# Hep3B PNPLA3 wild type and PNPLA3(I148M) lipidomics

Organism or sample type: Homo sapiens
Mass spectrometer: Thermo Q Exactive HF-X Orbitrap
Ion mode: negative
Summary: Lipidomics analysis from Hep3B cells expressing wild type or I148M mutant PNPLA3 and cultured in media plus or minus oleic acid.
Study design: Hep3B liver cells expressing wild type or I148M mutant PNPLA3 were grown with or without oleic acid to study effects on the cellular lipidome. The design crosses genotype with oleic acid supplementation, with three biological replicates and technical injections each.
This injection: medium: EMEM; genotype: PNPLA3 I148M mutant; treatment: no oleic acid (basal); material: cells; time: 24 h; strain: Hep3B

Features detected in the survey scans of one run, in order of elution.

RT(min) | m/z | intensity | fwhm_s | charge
15.18 | 452.9229 | 9.8e4 | 11 | -
15.18 | 277.1447 | 9.5e4 | 8 | -
15.18 | 510.4977 | 8.9e4 | 10 | -
15.18 | 221.1545 | 8.7e4 | 12 | -
15.18 | 397.3688 | 8.3e4 | 13 | -
15.18 | 368.9618 | 7.7e4 | 11 | -
15.18 | 362.9415 | 7.6e4 | 10 | -
15.18 | 283.2644 | 7.6e4 | 7 | -
15.18 | 682.5305 | 6.7e4 | 9 | -
15.18 | 440.4193 | 6.7e4 | 9 | -
15.18 | 629.4924 | 6.6e4 | 6 | -
15.18 | 1142.7352 | 6.6e4 | 5 | 1
15.18 | 485.4198 | 6.4e4 | 10 | -
15.18 | 211.0973 | 5.7e4 | 10 | -
15.18 | 297.2435 | 5.4e4 | 12 | -
15.18 | 457.3885 | 4.9e4 | 12 | -
15.18 | 441.3950 | 4.5e4 | 5 | -
15.18 | 204.9702 | 4.5e4 | 12 | -
15.18 | 761.6060 | 4.4e4 | 8 | -
15.18 | 468.8971 | 4.2e4 | 7 | -
15.19 | 228.9055 | 3.4e5 | 38 | -
15.19 | 395.3895 | 2.4e5 | 5 | 1
15.19 | 527.4671 | 1.7e5 | 15 | 1
15.19 | 583.5308 | 9.1e4 | 14 | -
15.19 | 411.3847 | 7.7e4 | 14 | 1
15.19 | 655.5087 | 5.6e4 | 5 | -
15.19 | 313.2385 | 5.5e4 | 10 | -
15.19 | 513.4516 | 5.4e4 | 10 | -
15.19 | 744.5977 | 5.4e4 | 9 | -
15.19 | 285.2073 | 5.0e4 | 12 | -
15.19 | 243.1602 | 5.0e4 | 11 | -
15.19 | 538.5291 | 4.7e4 | 10 | -
15.19 | 400.9094 | 4.4e4 | 12 | -
15.19 | 269.2124 | 4.3e4 | 25 | -
15.19 | 757.6472 | 4.2e4 | 42 | -
15.19 | 440.8888 | 4.0e4 | 14 | -
15.21 | 499.4357 | 1.4e5 | 14 | -
15.21 | 846.6693 | 1.3e5 | 8 | -
15.21 | 264.9344 | 1.2e5 | 37 | -
15.21 | 1289.8459 | 9.8e4 | 7 | 1
15.21 | 482.3360 | 6.8e4 | 11 | -
15.21 | 229.9056 | 5.8e4 | 13 | -
15.21 | 541.4830 | 4.2e4 | 8 | -
15.21 | 426.4039 | 4.1e4 | 14 | -
15.22 | 754.5766 | 7.3e4 | 15 | -
15.22 | 872.5655 | 5.7e4 | 57 | -
15.22 | 827.5649 | 4.3e4 | 52 | -
15.24 | 329.0327 | 2.2e5 | 55 | -
15.24 | 814.6429 | 1.8e5 | 11 | 1
15.24 | 906.6355 | 1.2e5 | 6 | 1
15.24 | 709.5442 | 7.3e4 | 8 | 1
15.24 | 274.9769 | 4.6e4 | 34 | -
15.24 | 849.6252 | 4.2e4 | 5 | -
15.25 | 702.5461 | 9.6e4 | 9 | 1
15.25 | 934.6561 | 6.4e4 | 21 | 1
15.25 | 1395.8742 | 5.1e4 | 7 | 1
15.25 | 689.5366 | 4.8e4 | 5 | -
15.25 | 847.6720 | 4.8e4 | 7 | -
15.29 | 1016.7264 | 2.0e5 | 7 | 1
15.29 | 864.5747 | 1.0e5 | 7 | 1
15.29 | 916.6566 | 4.0e4 | 5 | -
15.30 | 869.6787 | 1.8e5 | 19 | -
15.30 | 835.6068 | 1.7e5 | 6 | 1
15.30 | 826.5601 | 7.6e4 | 20 | -
15.30 | 1208.7885 | 7.3e4 | 6 | 1
15.30 | 596.5628 | 6.3e4 | 6 | -
15.30 | 715.6132 | 5.1e4 | 29 | -
15.32 | 1068.6873 | 1.3e5 | 6 | 1
15.32 | 894.6227 | 5.4e4 | 11 | 1
15.33 | 824.6632 | 2.9e5 | 6 | 1
15.33 | 890.5879 | 8.0e4 | 8 | 1
15.33 | 862.6391 | 4.8e4 | 6 | 1
15.33 | 700.6107 | 4.4e4 | 7 | 1
15.35 | 938.6558 | 2.8e5 | 6 | 1
15.35 | 768.5979 | 6.2e4 | 5 | -
15.35 | 936.6692 | 4.8e4 | 27 | -
15.35 | 887.6570 | 4.1e4 | 6 | 1
15.35 | 1006.6449 | 3.9e4 | 6 | -
15.36 | 271.0161 | 2.3e5 | 27 | -
15.36 | 1032.7216 | 1.9e5 | 6 | 1
15.38 | 820.5890 | 2.4e5 | 8 | 1
15.38 | 1187.7511 | 4.9e4 | 14 | 1
15.39 | 872.6387 | 1.7e5 | 25 | 1
15.39 | 1534.8990 | 4.8e4 | 6 | 1
15.39 | 314.1123 | 3.9e4 | 23 | -
15.44 | 839.6188 | 6.0e4 | 28 | 1
15.44 | 348.9541 | 4.8e4 | 32 | -
15.44 | 757.6229 | 4.3e4 | 12 | -
15.44 | 914.6096 | 3.9e4 | 31 | -
15.46 | 910.6548 | 1.0e5 | 48 | -
15.47 | 859.5871 | 1.9e5 | 27 | 1
15.47 | 764.6048 | 9.0e4 | 11 | 1
15.47 | 811.5806 | 8.5e4 | 21 | 1
15.47 | 854.6726 | 6.9e4 | 8 | -
15.47 | 821.6108 | 5.8e4 | 10 | -
15.47 | 868.6468 | 5.3e4 | 21 | -
15.49 | 990.7105 | 2.2e5 | 7 | 1
15.49 | 846.5639 | 1.5e5 | 7 | 1
15.49 | 1246.7662 | 1.0e5 | 7 | 1
15.49 | 678.5492 | 1.0e5 | 28 | -
15.49 | 914.5516 | 7.0e4 | 6 | 1
15.49 | 1132.7729 | 6.3e4 | 6 | 1
15.49 | 1255.7731 | 5.5e4 | 6 | 1
15.50 | 1369.8576 | 3.0e5 | 8 | 1
15.50 | 808.5872 | 2.9e5 | 7 | 1
15.50 | 681.5793 | 1.8e5 | 6 | 1
15.50 | 1331.8181 | 1.3e5 | 6 | 1
15.50 | 908.6427 | 9.4e4 | 8 | 1
15.52 | 840.6583 | 2.3e5 | 6 | 1
15.52 | 654.5602 | 2.1e5 | 7 | -
15.52 | 816.6133 | 1.5e5 | 25 | -
15.52 | 618.5830 | 1.4e5 | 6 | 1
15.52 | 868.6040 | 1.3e5 | 11 | 1
15.52 | 1437.8445 | 6.6e4 | 7 | 1
15.52 | 221.8785 | 6.4e4 | 24 | -
15.52 | 742.6325 | 5.8e4 | 75 | 1
15.52 | 1142.8473 | 3.9e4 | 20 | -
15.53 | 678.6043 | 2.5e5 | 6 | 1
15.53 | 747.5966 | 1.1e5 | 4 | -
15.53 | 919.6276 | 6.6e4 | 6 | -
15.55 | 622.5783 | 2.1e5 | 7 | 1
15.55 | 690.5660 | 1.7e5 | 7 | 1
15.55 | 1464.3320 | 6.5e4 | 6 | 1
15.55 | 214.3559 | 5.8e4 | 18 | -
15.55 | 430.0693 | 4.5e4 | 35 | -
15.55 | 750.5879 | 4.0e4 | 4 | -
15.56 | 730.5764 | 1.1e5 | 9 | 1
15.56 | 1182.7746 | 1.1e5 | 8 | 1
15.56 | 848.6246 | 9.2e4 | 29 | 1
15.56 | 244.9006 | 5.2e4 | 22 | -
15.56 | 1397.3465 | 3.9e4 | 6 | 1
15.58 | 212.9105 | 2.2e5 | 35 | -
15.58 | 655.5637 | 1.7e5 | 9 | 1
15.58 | 592.5677 | 1.1e5 | 6 | 1
15.58 | 752.5509 | 1.1e5 | 6 | -
15.58 | 498.1534 | 4.1e4 | 63 | -
15.59 | 628.5446 | 2.0e5 | 6 | 1
15.61 | 1425.8841 | 1.1e5 | 6 | 1
15.63 | 784.6435 | 5.5e4 | 7 | -
15.66 | 1052.6934 | 3.4e5 | 6 | 1
15.66 | 892.6447 | 2.8e5 | 19 | 1
15.66 | 1192.7954 | 1.6e5 | 7 | 1
15.66 | 866.6293 | 1.2e5 | 15 | 1
15.66 | 827.6005 | 6.8e4 | 5 | -
15.67 | 1016.7259 | 2.9e5 | 6 | 1
15.67 | 769.6234 | 2.6e5 | 6 | 1
15.67 | 912.6498 | 1.0e5 | 15 | -
15.67 | 1154.7779 | 9.4e4 | 6 | 1
15.67 | 979.6356 | 5.4e4 | 12 | -
15.67 | 312.1721 | 4.0e4 | 43 | -
15.69 | 1163.7513 | 8.0e4 | 23 | -
15.69 | 218.8776 | 7.1e4 | 35 | -
15.69 | 280.9830 | 5.6e4 | 14 | -
15.70 | 696.6155 | 1.6e5 | 10 | 1
15.70 | 776.6410 | 1.1e5 | 6 | -
15.70 | 890.6949 | 7.7e4 | 5 | -
15.70 | 333.0955 | 4.3e4 | 14 | -
15.72 | 652.5892 | 2.4e5 | 5 | 1
15.72 | 764.6034 | 2.2e5 | 9 | 1
15.72 | 810.6017 | 1.7e5 | 8 | -
15.72 | 720.5773 | 1.5e5 | 6 | -
15.72 | 721.5806 | 1.3e5 | 7 | -
15.72 | 214.4190 | 6.1e4 | 17 | -
15.72 | 757.6479 | 5.4e4 | 24 | -
15.72 | 329.2334 | 4.3e4 | 9 | -
15.73 | 709.6468 | 2.2e5 | 27 | 1
15.73 | 214.3536 | 1.6e5 | 3 | -
15.73 | 990.6474 | 1.5e5 | 6 | 1
15.73 | 473.2827 | 1.4e5 | 21 | 1
15.73 | 407.1689 | 9.3e4 | 57 | -
15.73 | 294.1793 | 6.9e4 | 14 | -
15.73 | 744.5975 | 6.6e4 | 15 | -
15.73 | 302.8304 | 6.3e4 | 12 | -
15.73 | 748.6192 | 6.0e4 | 25 | -
15.73 | 650.5175 | 5.5e4 | 47 | -
15.73 | 214.4245 | 5.5e4 | 15 | -
15.73 | 1164.7528 | 5.5e4 | 8 | -
15.75 | 1095.8539 | 2.6e5 | 15 | 1
15.75 | 777.6355 | 2.3e5 | 46 | -
15.75 | 693.6519 | 2.2e5 | 11 | 1
15.75 | 847.6490 | 2.1e5 | 13 | -
15.75 | 796.5873 | 1.3e5 | 10 | -
15.75 | 592.5674 | 1.2e5 | 6 | 1
15.75 | 1129.6256 | 1.2e5 | 15 | -
15.75 | 874.6673 | 9.4e4 | 13 | 1
15.75 | 909.6899 | 8.6e4 | 15 | -
15.75 | 1191.5943 | 6.7e4 | 17 | 1
15.75 | 1667.3507 | 6.6e4 | 4 | 1
15.75 | 703.5903 | 6.2e4 | 17 | -
15.75 | 1107.6307 | 5.9e4 | 7 | -
15.75 | 1259.5832 | 5.7e4 | 9 | -
15.75 | 482.3363 | 5.4e4 | 17 | -
15.75 | 926.6140 | 5.3e4 | 15 | -
15.75 | 567.5355 | 4.5e4 | 14 | -
15.76 | 1061.6378 | 2.7e5 | 14 | -
15.76 | 677.5452 | 2.3e5 | 70 | -
15.76 | 1670.3526 | 2.2e5 | 10 | 1
15.76 | 761.6394 | 1.8e5 | 9 | 1
15.76 | 941.6376 | 1.3e5 | 13 | -
15.76 | 972.6582 | 8.3e4 | 11 | 1
